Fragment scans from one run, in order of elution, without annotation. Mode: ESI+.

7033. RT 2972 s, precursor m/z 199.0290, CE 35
vs [>50%] | 157.9880
s [15-50%] | 83.0622, 96.9831
m [4-15%] | 69.0302, 81.0524, 93.0329, 95.0368, 106.9905, 111.0760, 121.0778

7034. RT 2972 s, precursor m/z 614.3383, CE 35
vs [>50%] | 596.2665
s [15-50%] | 551.5961, 555.0795, 570.1295, 595.3427, 597.3774
m [4-15%] | 362.4018, 531.8283, 542.2325, 587.4721

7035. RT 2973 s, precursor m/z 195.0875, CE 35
vs [>50%] | 137.9909
s [15-50%] | 177.0997
m [4-15%] | 88.9963, 133.0805, 151.0605, 153.9343
w [<4%] | 135.1132, 137.1500, 139.0436, 167.0337

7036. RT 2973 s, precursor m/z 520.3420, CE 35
vs [>50%] | 503.1223
s [15-50%] | 493.7950
m [4-15%] | 301.9554, 313.3723, 473.9960, 475.8796, 497.7462, 501.0596, 501.7943, 513.8769

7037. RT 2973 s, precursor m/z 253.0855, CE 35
vs [>50%] | 150.9525, 211.9823, 235.1835
s [15-50%] | 175.0235, 197.2112, 207.0107, 211.1024, 217.1558, 225.2746, 232.2874

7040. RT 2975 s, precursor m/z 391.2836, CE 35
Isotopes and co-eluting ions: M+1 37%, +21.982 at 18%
vs [>50%] | 149.0565
s [15-50%] | 150.0291, 166.9577, 351.0303, 374.2238
m [4-15%] | 168.1352, 220.0670, 261.8635, 279.0899, 280.0064

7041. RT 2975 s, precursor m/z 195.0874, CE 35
vs [>50%] | 138.0141
s [15-50%] | 177.0925
m [4-15%] | 88.9876, 133.0892, 151.0079, 153.9303
w [<4%] | 106.9040, 135.1813, 149.0822, 163.0372

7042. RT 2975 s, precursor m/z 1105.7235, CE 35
vs [>50%] | 1015.6713, 1087.7006, 1091.6144, 1103.1117
s [15-50%] | 1085.8345

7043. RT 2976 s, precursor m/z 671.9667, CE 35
vs [>50%] | 636.0070, 653.9180
s [15-50%] | 269.2332, 460.9772, 544.1514, 567.1343, 578.2326, 597.8382, 625.9512, 656.7796

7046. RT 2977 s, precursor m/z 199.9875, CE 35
vs [>50%] | 158.8493
w [<4%] | 83.0300, 176.7994, 181.9190

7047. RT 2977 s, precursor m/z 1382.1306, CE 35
vs [>50%] | 1224.1104, 1322.4365
s [15-50%] | 1042.9303
m [4-15%] | 1362.9216

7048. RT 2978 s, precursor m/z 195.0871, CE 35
vs [>50%] | 138.0998
s [15-50%] | 88.9778, 133.0213, 177.1303
m [4-15%] | 151.1355, 153.0835, 153.9697
w [<4%] | 107.0804, 110.0783, 148.9897

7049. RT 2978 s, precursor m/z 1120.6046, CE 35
vs [>50%] | 1103.4060
s [15-50%] | 878.1311, 990.3695, 1100.7037

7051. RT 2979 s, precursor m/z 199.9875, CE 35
vs [>50%] | 158.8725
w [<4%] | 84.0690, 111.0861, 182.1151

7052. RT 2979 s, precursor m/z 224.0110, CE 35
vs [>50%] | 182.8738
s [15-50%] | 207.1499
m [4-15%] | 153.0822, 200.8213, 208.2137
w [<4%] | 146.9875, 179.9837, 195.0868, 196.0932, 205.2059

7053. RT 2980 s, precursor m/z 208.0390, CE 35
vs [>50%] | 166.9034
s [15-50%] | 184.9591
m [4-15%] | 137.9326, 151.0615, 152.0966, 190.0312
w [<4%] | 123.0681, 146.1219, 180.0559, 194.0418

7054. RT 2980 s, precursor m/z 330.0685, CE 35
vs [>50%] | 312.1240
s [15-50%] | 289.0876
m [4-15%] | 178.1919, 255.2536, 268.7779, 284.1241, 285.1052, 288.1543, 308.9659, 313.0190

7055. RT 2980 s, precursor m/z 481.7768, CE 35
vs [>50%] | 463.3850
s [15-50%] | 437.8745, 441.0793, 458.5224, 461.3429
m [4-15%] | 233.2595, 355.3628, 440.1497, 446.9831, 472.6568

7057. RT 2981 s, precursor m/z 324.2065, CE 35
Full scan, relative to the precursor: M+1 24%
vs [>50%] | 268.1377
w [<4%] | 212.1113

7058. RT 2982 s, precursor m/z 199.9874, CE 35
vs [>50%] | 158.8658
w [<4%] | 84.0633, 96.9774, 122.0735, 182.1227

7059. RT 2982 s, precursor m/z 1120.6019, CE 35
vs [>50%] | 890.2391
s [15-50%] | 1102.2832

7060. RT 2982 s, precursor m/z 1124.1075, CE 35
vs [>50%] | 554.0549, 991.1890, 1106.5229
s [15-50%] | 667.1887, 779.9692, 860.1123, 992.2257, 1035.7854, 1055.7755, 1098.3899

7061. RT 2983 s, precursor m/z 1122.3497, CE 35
vs [>50%] | 890.0170, 990.2051
s [15-50%] | 766.1814, 767.1394, 878.1902, 991.1705
m [4-15%] | 554.8837, 666.0756, 890.9380, 989.5920

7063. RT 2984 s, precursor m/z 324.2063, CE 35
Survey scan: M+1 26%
vs [>50%] | 268.1656
w [<4%] | 212.1252

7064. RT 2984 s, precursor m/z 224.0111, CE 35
vs [>50%] | 182.8748
s [15-50%] | 207.1025
m [4-15%] | 200.9622, 208.2233
w [<4%] | 97.0843, 137.9976, 162.9510, 179.9654, 195.0561, 209.0723

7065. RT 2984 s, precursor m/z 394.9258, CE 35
vs [>50%] | 335.4073, 376.2552, 377.1750
s [15-50%] | 349.2068
m [4-15%] | 264.8863, 271.1249, 337.1360, 341.4022, 365.6513, 378.8821

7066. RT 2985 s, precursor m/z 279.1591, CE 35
vs [>50%] | 167.0260, 204.9401, 261.0326
s [15-50%] | 149.0481, 221.0918, 237.2928, 238.0168
m [4-15%] | 201.0963, 204.0166, 233.1697

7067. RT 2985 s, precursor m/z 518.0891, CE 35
vs [>50%] | 500.1389
s [15-50%] | 488.1104, 494.6634, 500.8149, 507.9034
m [4-15%] | 223.2475, 472.0551, 501.5807, 502.9003, 506.7966

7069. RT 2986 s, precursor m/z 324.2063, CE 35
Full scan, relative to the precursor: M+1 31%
vs [>50%] | 268.1700
w [<4%] | 212.0380

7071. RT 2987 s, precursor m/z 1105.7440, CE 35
vs [>50%] | 1067.6184, 1097.1705
s [15-50%] | 1034.6514
m [4-15%] | 1061.7860

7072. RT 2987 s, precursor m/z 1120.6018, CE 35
vs [>50%] | 877.9432, 1073.8834, 1077.3228, 1081.3992, 1084.1482, 1098.2332
s [15-50%] | 890.5261, 1088.9432

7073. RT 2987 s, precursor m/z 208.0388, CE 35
vs [>50%] | 166.9306
s [15-50%] | 184.9235
m [4-15%] | 137.9904, 151.1001, 152.0196, 190.2336
w [<4%] | 133.1405, 133.9639, 146.0460, 163.9905

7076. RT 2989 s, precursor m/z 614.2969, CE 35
vs [>50%] | 470.9937, 595.9130, 600.3404
s [15-50%] | 475.4694, 488.5888, 567.9681, 571.3598, 602.0374, 605.0280, 607.0070

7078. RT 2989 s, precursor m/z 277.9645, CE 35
vs [>50%] | 235.2564, 236.8730
s [15-50%] | 260.2520
m [4-15%] | 200.9207, 231.1134, 231.9334, 249.0738, 249.9856, 257.2983, 259.3236

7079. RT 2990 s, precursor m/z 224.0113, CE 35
vs [>50%] | 182.9865
s [15-50%] | 207.0238
m [4-15%] | 200.8388, 208.0293
w [<4%] | 125.0730, 152.0722, 153.1348, 165.0058, 179.8355, 181.9191

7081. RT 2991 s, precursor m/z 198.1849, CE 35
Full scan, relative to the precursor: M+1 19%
vs [>50%] | 81.0100, 82.9020, 92.9328, 95.0631, 96.9887, 107.0262, 121.1444
s [15-50%] | 69.0255, 111.0709, 156.9992

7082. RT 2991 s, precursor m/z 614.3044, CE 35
vs [>50%] | 595.8545
s [15-50%] | 532.2493, 567.4075, 585.8578, 590.3333, 594.6262, 596.5649, 605.5674
m [4-15%] | 556.8015, 578.9596

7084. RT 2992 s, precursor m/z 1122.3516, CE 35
vs [>50%] | 990.1602
s [15-50%] | 890.1887, 991.1755
m [4-15%] | 657.9357, 678.0337, 766.2908, 778.0510, 791.2567, 878.1234, 970.0133

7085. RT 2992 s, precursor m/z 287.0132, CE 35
vs [>50%] | 245.9127
s [15-50%] | 224.7989, 268.2947, 269.2885, 271.1184
m [4-15%] | 212.1285, 227.1347, 241.2879, 255.0894
w [<4%] | 228.8287

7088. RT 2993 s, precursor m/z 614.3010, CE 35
vs [>50%] | 282.2698, 501.2736, 504.9423, 541.8904, 570.0107, 572.9156, 578.0164, 595.5542, 597.1140, 606.2825

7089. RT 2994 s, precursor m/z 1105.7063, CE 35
vs [>50%] | 932.0609, 1052.7389

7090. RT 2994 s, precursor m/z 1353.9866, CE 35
vs [>50%] | 1020.1832

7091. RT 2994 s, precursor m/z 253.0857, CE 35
vs [>50%] | 151.0488, 195.0491, 211.9173, 235.1385
s [15-50%] | 171.0040, 177.0296, 211.0553, 225.1685, 230.0892, 238.0908

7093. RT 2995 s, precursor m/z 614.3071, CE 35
vs [>50%] | 596.1772
s [15-50%] | 539.5099, 543.7880, 567.4743, 572.9066, 585.2441, 605.6325, 607.3380
m [4-15%] | 577.8524, 584.3052

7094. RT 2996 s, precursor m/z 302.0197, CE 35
vs [>50%] | 260.8453
s [15-50%] | 278.7636
m [4-15%] | 260.2060, 278.1352, 283.1511
w [<4%] | 246.0108, 256.0998, 284.1713, 284.9981

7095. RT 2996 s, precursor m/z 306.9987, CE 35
vs [>50%] | 265.8311
m [4-15%] | 282.7092, 288.3053, 289.0679
w [<4%] | 196.9004, 225.1789, 257.0017, 278.9672, 283.3185, 297.8929

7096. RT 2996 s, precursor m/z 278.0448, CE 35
vs [>50%] | 236.9666
s [15-50%] | 235.2335
m [4-15%] | 259.2211, 260.1546
w [<4%] | 116.0476, 174.7993, 231.2278, 263.0989, 265.8945, 268.8615

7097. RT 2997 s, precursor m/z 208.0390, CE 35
vs [>50%] | 166.8947
s [15-50%] | 184.9695
m [4-15%] | 138.0952, 151.0487, 152.0811, 190.1039
w [<4%] | 88.9930, 134.1028, 146.0248, 168.9050

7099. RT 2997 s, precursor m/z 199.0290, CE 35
vs [>50%] | 158.0236
s [15-50%] | 82.9954, 96.9397
m [4-15%] | 68.9280, 81.0359, 92.9987, 95.0022, 107.0520, 111.0591, 121.0181

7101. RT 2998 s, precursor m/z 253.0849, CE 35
vs [>50%] | 151.0284, 212.0716, 235.1766
s [15-50%] | 177.0419, 197.0961, 211.0211, 225.1138, 229.9810, 232.0105, 236.9178

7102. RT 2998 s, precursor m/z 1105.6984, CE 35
vs [>50%] | 1075.1447
s [15-50%] | 1032.8042, 1061.4401, 1067.6965, 1069.6656, 1088.6013

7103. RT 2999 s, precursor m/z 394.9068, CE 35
vs [>50%] | 376.3654, 377.3573
s [15-50%] | 251.2891, 337.2903, 354.1956, 385.1360, 385.7434
m [4-15%] | 335.2205, 353.3820, 367.4129

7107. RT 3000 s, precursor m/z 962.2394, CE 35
vs [>50%] | 807.5628, 942.2358, 947.7373
s [15-50%] | 902.3768, 906.6526, 916.0648, 919.9793, 926.6640, 943.3824

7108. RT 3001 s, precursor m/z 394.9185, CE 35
vs [>50%] | 377.2106
s [15-50%] | 339.1605, 376.1052
m [4-15%] | 249.1315, 324.8112, 337.3041, 353.0992, 356.2114, 359.2899, 388.0498

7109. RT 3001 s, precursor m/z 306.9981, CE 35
vs [>50%] | 265.8937
m [4-15%] | 260.8650, 289.2677
w [<4%] | 221.0552, 242.8489, 249.0515, 263.0270, 283.0154, 283.7467, 288.2549

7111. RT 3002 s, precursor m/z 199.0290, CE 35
vs [>50%] | 158.0264
s [15-50%] | 82.9383, 97.0319
m [4-15%] | 69.0154, 81.0403, 93.0327, 94.9883, 107.0626, 110.9368, 121.0822

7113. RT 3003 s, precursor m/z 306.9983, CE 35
vs [>50%] | 266.0123
s [15-50%] | 265.2746
m [4-15%] | 260.1392, 283.7959, 289.3177
w [<4%] | 129.1352, 163.0007, 243.1434, 283.0679, 295.2635

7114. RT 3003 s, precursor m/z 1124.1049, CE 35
vs [>50%] | 992.2782, 1109.3452
s [15-50%] | 879.3635, 991.2878, 992.9634, 1001.0985, 1088.4517, 1097.5618
m [4-15%] | 891.0800, 1083.1283

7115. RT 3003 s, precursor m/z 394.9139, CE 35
vs [>50%] | 377.2232
s [15-50%] | 376.2640, 380.0717
m [4-15%] | 332.0357, 337.3568, 354.1242, 358.1880, 359.3821, 366.2464, 382.8488

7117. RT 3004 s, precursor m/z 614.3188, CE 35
vs [>50%] | 596.0456
s [15-50%] | 477.6699, 517.0062, 567.6512, 576.7198, 585.3080, 597.0054, 606.0177
m [4-15%] | 487.0057, 500.2372

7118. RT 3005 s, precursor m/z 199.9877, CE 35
vs [>50%] | 158.8456
w [<4%] | 83.9777, 94.0587, 98.0880, 180.9911, 182.0234

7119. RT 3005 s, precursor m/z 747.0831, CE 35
vs [>50%] | 729.1348
s [15-50%] | 436.2584, 683.5001, 710.8843, 718.7519, 726.8669
m [4-15%] | 529.1150, 611.1362, 633.1485, 737.9305

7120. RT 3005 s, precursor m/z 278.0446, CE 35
vs [>50%] | 237.1046
s [15-50%] | 235.2209
m [4-15%] | 201.1504, 232.2260, 249.2529, 250.2534, 259.0883, 260.2217
w [<4%] | 217.2004, 247.1904

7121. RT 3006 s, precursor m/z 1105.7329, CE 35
vs [>50%] | 933.7737, 1069.8562, 1074.9741, 1089.8503
s [15-50%] | 1095.4980

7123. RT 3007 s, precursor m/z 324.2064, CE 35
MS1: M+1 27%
vs [>50%] | 268.1501
w [<4%] | 212.1806

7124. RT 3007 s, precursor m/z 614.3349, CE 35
vs [>50%] | 392.7837, 568.7086, 577.8387, 595.4032, 596.1082, 599.4630
s [15-50%] | 462.8593, 510.6075, 566.0152, 597.3499

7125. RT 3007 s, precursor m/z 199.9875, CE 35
vs [>50%] | 158.9599
w [<4%] | 97.0643, 98.0662, 111.0024, 182.1471

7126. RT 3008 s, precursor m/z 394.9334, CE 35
vs [>50%] | 377.3269
s [15-50%] | 337.1678, 376.2433
m [4-15%] | 335.3493, 338.8105, 349.2179, 353.1820, 367.2187, 372.0724, 381.0254

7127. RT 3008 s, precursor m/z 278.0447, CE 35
vs [>50%] | 236.9481
m [4-15%] | 235.1280, 254.2491, 254.8809, 259.1742, 260.1125
w [<4%] | 160.1239, 205.1111, 268.9861

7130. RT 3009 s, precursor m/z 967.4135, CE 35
vs [>50%] | 851.9167, 931.3118, 936.9598, 949.0229, 963.3484
s [15-50%] | 711.6787, 854.0231, 920.5997, 929.8301, 940.0244

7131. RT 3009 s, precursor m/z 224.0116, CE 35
vs [>50%] | 182.9702
s [15-50%] | 207.0856
m [4-15%] | 200.8474, 206.2094, 208.0633
w [<4%] | 152.0712, 152.9126, 165.0599, 177.1653, 205.2310

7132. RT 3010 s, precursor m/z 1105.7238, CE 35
vs [>50%] | 1008.7590, 1066.5785, 1086.3046
s [15-50%] | 1062.6348, 1097.1123

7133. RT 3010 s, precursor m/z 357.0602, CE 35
vs [>50%] | 339.0725
m [4-15%] | 315.8574, 325.1122, 341.0437
w [<4%] | 251.2269, 263.2377, 311.2916, 315.2299, 321.2798, 337.0587

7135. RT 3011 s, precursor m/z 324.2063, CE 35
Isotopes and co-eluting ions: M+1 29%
vs [>50%] | 268.1313
w [<4%] | 212.1518

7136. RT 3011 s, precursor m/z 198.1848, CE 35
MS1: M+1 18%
vs [>50%] | 83.0121, 95.0648, 97.0787
s [15-50%] | 69.0291, 80.9254, 107.0269, 111.0258, 121.0088, 156.9119, 180.1766

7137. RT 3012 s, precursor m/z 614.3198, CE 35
vs [>50%] | 596.0676, 596.8649, 605.7903
s [15-50%] | 298.1948, 568.2407, 570.1978, 573.9047, 578.2859, 592.6953, 597.4922

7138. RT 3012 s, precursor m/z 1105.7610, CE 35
vs [>50%] | 933.5203, 1087.5769, 1105.7482
s [15-50%] | 942.8759

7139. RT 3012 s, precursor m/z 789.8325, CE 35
vs [>50%] | 739.4378, 749.9843, 772.2813
s [15-50%] | 704.9981, 727.4339, 748.3373, 753.3234, 771.0910, 774.9166
m [4-15%] | 725.6971

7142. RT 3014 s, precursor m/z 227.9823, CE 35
vs [>50%] | 186.9667
w [<4%] | 100.0482, 102.0902, 124.1326, 143.1487, 171.0448, 210.0215

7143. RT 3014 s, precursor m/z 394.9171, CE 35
vs [>50%] | 376.3876, 377.2544
s [15-50%] | 296.0257, 335.4017, 337.2660, 354.1345, 386.4767
m [4-15%] | 283.2009, 333.1280, 353.3617

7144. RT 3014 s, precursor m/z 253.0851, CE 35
vs [>50%] | 151.0379, 212.0268, 235.1537
s [15-50%] | 176.9753, 195.0038, 211.0313, 225.0895, 230.0322, 234.1376, 236.8000

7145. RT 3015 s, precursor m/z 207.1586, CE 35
vs [>50%] | 151.0258
s [15-50%] | 88.9686, 133.0859, 145.0751, 189.1144
m [4-15%] | 149.0868, 161.1826, 166.0974
w [<4%] | 123.0269, 179.0340

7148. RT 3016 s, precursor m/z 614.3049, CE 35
vs [>50%] | 595.6891
s [15-50%] | 450.6587, 475.2666, 487.4998, 500.1522, 549.7494, 568.3737, 573.1536, 593.5926, 605.0386

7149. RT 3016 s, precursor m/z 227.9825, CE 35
vs [>50%] | 186.9393
w [<4%] | 124.1032, 157.0110, 167.1647, 210.0206

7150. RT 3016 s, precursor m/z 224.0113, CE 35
vs [>50%] | 182.8808
s [15-50%] | 207.0055
m [4-15%] | 152.1513, 153.1224, 200.8586, 208.0374
w [<4%] | 154.0955, 164.8579, 195.9560, 210.1412

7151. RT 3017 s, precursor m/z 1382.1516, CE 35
vs [>50%] | 1252.5153
s [15-50%] | 1304.7330
m [4-15%] | 1311.8237, 1363.6837

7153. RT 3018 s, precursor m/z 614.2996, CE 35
vs [>50%] | 393.4350, 595.9089
s [15-50%] | 368.2117, 460.1964, 463.2819, 555.2063, 568.4479, 569.7875, 594.9684, 604.9620

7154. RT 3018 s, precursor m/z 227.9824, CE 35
vs [>50%] | 186.8444
m [4-15%] | 210.1490
w [<4%] | 100.0368, 121.0875, 142.9981, 167.1467, 168.0902, 171.0022, 210.9330, 215.8190

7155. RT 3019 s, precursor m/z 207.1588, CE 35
vs [>50%] | 133.0134, 150.9904
s [15-50%] | 88.9003, 145.1060
m [4-15%] | 166.0612, 189.1089
w [<4%] | 101.0329, 107.0998, 161.0840, 179.1568

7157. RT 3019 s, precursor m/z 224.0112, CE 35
vs [>50%] | 182.8852
s [15-50%] | 206.8865
m [4-15%] | 153.0220, 208.0910
w [<4%] | 152.1212, 168.1747, 205.2271, 208.9874, 210.0697, 212.2155

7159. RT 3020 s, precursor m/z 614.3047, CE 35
vs [>50%] | 287.2401, 471.7617, 567.7171, 569.2335, 578.4644, 581.9638, 593.3504, 596.4117
s [15-50%] | 585.9411, 595.4691

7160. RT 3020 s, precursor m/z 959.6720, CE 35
vs [>50%] | 795.1506, 911.8451, 918.0768, 940.7190
s [15-50%] | 634.2442, 679.9847, 914.2586
m [4-15%] | 920.9684, 921.7440

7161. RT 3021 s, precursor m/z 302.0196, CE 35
vs [>50%] | 260.9384
m [4-15%] | 260.2805, 283.2705, 284.2776
w [<4%] | 173.0521, 239.0072, 246.0581, 256.1947, 259.2552, 285.2618

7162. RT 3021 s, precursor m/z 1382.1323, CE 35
vs [>50%] | 1088.6300

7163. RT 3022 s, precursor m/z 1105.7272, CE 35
vs [>50%] | 349.4000, 1066.7714, 1078.9253
m [4-15%] | 1045.0532

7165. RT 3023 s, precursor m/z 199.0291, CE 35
vs [>50%] | 157.9280
s [15-50%] | 83.0648, 97.0096
m [4-15%] | 69.0904, 80.9415, 93.0132, 94.9914, 106.9731, 111.0340, 121.0745

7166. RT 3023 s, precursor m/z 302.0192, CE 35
vs [>50%] | 260.7769
s [15-50%] | 278.7823
m [4-15%] | 283.2547, 284.3474
w [<4%] | 217.1248, 233.0377, 246.1024, 257.7420, 259.2703, 264.2124

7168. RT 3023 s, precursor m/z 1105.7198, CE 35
vs [>50%] | 994.0299, 1069.9407
s [15-50%] | 1047.5541

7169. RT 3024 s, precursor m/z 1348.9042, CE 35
vs [>50%] | 1330.5273

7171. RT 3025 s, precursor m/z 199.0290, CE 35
vs [>50%] | 157.9972
s [15-50%] | 83.0353, 97.0835
m [4-15%] | 69.0421, 80.9650, 92.9677, 95.1062, 106.9713, 111.0802, 121.1035

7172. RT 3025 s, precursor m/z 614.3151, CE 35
vs [>50%] | 567.6755, 571.9155, 595.8974
s [15-50%] | 271.3306, 569.8868, 570.6636, 572.9776, 578.8199, 593.9834, 611.0943

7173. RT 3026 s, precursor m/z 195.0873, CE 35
vs [>50%] | 138.0218
s [15-50%] | 177.0717
m [4-15%] | 88.9962, 110.0096, 133.0419, 151.0270, 154.0036, 167.0671
w [<4%] | 153.1130, 163.0958

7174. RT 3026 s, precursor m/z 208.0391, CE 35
vs [>50%] | 166.9590
s [15-50%] | 184.9937
m [4-15%] | 137.9817, 146.1119, 152.0812
w [<4%] | 132.9523, 134.1416, 149.0580, 164.1501, 180.2173

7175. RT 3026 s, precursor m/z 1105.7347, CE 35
vs [>50%] | 1031.9802, 1069.7305

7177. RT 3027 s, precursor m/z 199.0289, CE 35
vs [>50%] | 157.8992
s [15-50%] | 82.9613, 97.0588
m [4-15%] | 68.9415, 81.0500, 93.0813, 95.0165, 107.0524, 111.0831, 121.0793

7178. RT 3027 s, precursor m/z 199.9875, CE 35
vs [>50%] | 158.8351
w [<4%] | 83.0319, 97.9845, 181.1880, 181.9476

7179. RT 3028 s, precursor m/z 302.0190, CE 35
vs [>50%] | 260.7430
s [15-50%] | 278.7222, 283.1380
m [4-15%] | 277.8152, 284.2216
w [<4%] | 147.0125, 245.9190, 255.0247, 273.2476, 285.2158

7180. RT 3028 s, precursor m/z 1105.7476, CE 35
vs [>50%] | 943.3881, 957.6045, 1043.1382, 1061.5157
s [15-50%] | 1030.9708, 1079.5769

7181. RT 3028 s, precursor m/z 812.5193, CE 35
vs [>50%] | 795.4695
s [15-50%] | 748.6027
m [4-15%] | 428.3671, 522.3887, 667.7372, 697.9933, 733.1657, 770.8055, 777.1487, 798.9300

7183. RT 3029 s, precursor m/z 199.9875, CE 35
vs [>50%] | 158.8717
w [<4%] | 98.1182, 108.1056, 115.0282, 121.9738, 181.1843, 182.0658

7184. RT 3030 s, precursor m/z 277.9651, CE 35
vs [>50%] | 235.2217, 236.8344
s [15-50%] | 231.1505, 260.0839
m [4-15%] | 165.1946, 199.1382, 219.1367, 254.9046, 258.9868, 260.8638

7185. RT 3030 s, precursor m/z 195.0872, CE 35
vs [>50%] | 137.9686
m [4-15%] | 89.0298, 133.0359, 135.1179, 151.0637, 153.9542, 177.0804
w [<4%] | 152.9475, 163.1185, 166.9281

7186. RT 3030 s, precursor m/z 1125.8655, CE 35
vs [>50%] | 1116.4803
s [15-50%] | 990.2849, 1045.3635, 1088.9253

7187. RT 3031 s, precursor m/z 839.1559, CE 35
vs [>50%] | 821.2783
s [15-50%] | 728.8774, 739.7417, 776.3985, 792.8317, 795.6959, 797.0543, 803.3372, 820.1579

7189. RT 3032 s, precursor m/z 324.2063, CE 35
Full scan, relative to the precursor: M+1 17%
vs [>50%] | 268.1660
w [<4%] | 212.1689

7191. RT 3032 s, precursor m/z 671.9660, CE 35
vs [>50%] | 649.7643, 653.7665
s [15-50%] | 568.5558, 584.1464, 584.8047, 600.6111, 604.5842, 615.3351, 627.3697, 663.1567

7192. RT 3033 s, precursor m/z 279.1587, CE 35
vs [>50%] | 166.9764, 204.9019, 238.0616, 261.0757
s [15-50%] | 148.9999, 221.1802, 235.2318
m [4-15%] | 200.9678, 237.2498, 243.1173

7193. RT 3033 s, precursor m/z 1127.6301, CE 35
vs [>50%] | 979.1422, 1045.7981, 1109.0529
s [15-50%] | 1112.2939

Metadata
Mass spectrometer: LTQ-FT (Thermo Fisher Scientific)
This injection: blank or medium control
Title: LC-MS analysis of parsley
Accession: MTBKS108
